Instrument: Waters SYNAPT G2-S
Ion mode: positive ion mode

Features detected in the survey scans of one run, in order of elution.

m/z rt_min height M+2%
682.433 9.69 2.0e4 -
745.458 9.69 1.9e4 -
829.527 9.69 1.8e4 -
789.995 9.69 1.7e4 -
662.412 9.69 1.5e4 -
809.500 9.69 1.5e4 -
715.952 9.69 1.4e4 -
658.414 9.69 1.4e4 -
729.968 9.69 1.4e4 -
668.424 9.69 1.3e4 -
788.690 9.69 1.3e4 -
780.083 9.69 1.3e4 -
692.426 9.69 1.3e4 -
778.988 9.69 1.3e4 -
825.028 9.69 1.2e4 -
722.954 9.69 1.2e4 -
765.499 9.69 1.2e4 -
741.859 9.69 1.2e4 -
646.398 9.69 1.1e4 -
695.229 9.69 1.1e4 -
709.112 9.69 1.1e4 -
786.828 9.69 1.1e4 -
768.274 9.69 1.1e4 -
707.431 9.69 1.1e4 -
782.821 9.69 1.0e4 -
774.079 9.69 1.0e4 -
766.496 9.69 1.0e4 -
752.804 9.69 9.8e3 -
669.916 9.69 9.8e3 -
680.752 9.69 9.7e3 -
796.305 9.69 9.6e3 -
763.303 9.69 9.4e3 -
705.849 9.69 9.3e3 -
793.995 9.69 9.3e3 -
765.271 9.69 8.5e3 -
706.836 9.69 8.0e3 -
762.478 9.75 2.7e4 -
749.471 9.75 2.3e4 -
781.492 9.75 2.3e4 -
698.437 9.75 2.2e4 -
734.458 9.75 2.2e4 -
765.476 9.75 2.1e4 -
706.439 9.75 2.0e4 -
829.514 9.75 2.0e4 -
713.454 9.75 1.9e4 -
705.436 9.75 1.9e4 -
820.517 9.75 1.9e4 -
677.427 9.75 1.8e4 -
798.516 9.75 1.7e4 -
828.528 9.75 1.6e4 -
815.521 9.75 1.6e4 -
817.525 9.75 1.5e4 -
663.409 9.75 1.4e4 -
776.496 9.75 1.4e4 -
708.947 9.75 1.4e4 -
771.078 9.75 1.4e4 -
760.492 9.75 1.3e4 -
748.799 9.75 1.3e4 -
759.468 9.75 1.3e4 -
782.885 9.75 1.3e4 -
675.431 9.75 1.3e4 -
771.983 9.75 1.3e4 -
732.855 9.75 1.2e4 -
753.666 9.75 1.2e4 -
718.954 9.75 1.1e4 -
695.446 9.75 1.1e4 -
791.687 9.75 1.1e4 -
774.275 9.75 1.1e4 -
781.894 9.75 1.1e4 -
648.401 9.75 1.1e4 -
841.026 9.75 1.0e4 -
707.954 9.75 9.4e3 -
743.796 9.75 8.8e3 -
761.976 9.75 8.2e3 -
782.489 9.81 2.5e4 -
770.481 9.81 1.8e4 -
719.444 9.81 1.7e4 -
808.510 9.81 1.7e4 -
722.462 9.81 1.7e4 -
751.484 9.81 1.5e4 -
823.513 9.81 1.5e4 -
668.412 9.81 1.5e4 -
704.456 9.81 1.4e4 -
780.506 9.81 1.4e4 -
769.495 9.81 1.3e4 -
690.424 9.81 1.3e4 -
733.475 9.81 1.2e4 -
748.063 9.81 1.1e4 -
744.659 9.81 1.1e4 -
744.470 9.89 2.2e4 -
747.470 9.89 2.0e4 -
832.522 9.89 1.7e4 -
843.530 9.89 1.5e4 -
734.471 9.89 1.5e4 -
696.445 9.89 1.3e4 -
765.076 9.89 1.3e4 -
814.508 9.89 1.2e4 -
848.537 9.89 1.1e4 -
763.887 9.89 1.1e4 -
803.100 9.89 1.1e4 -
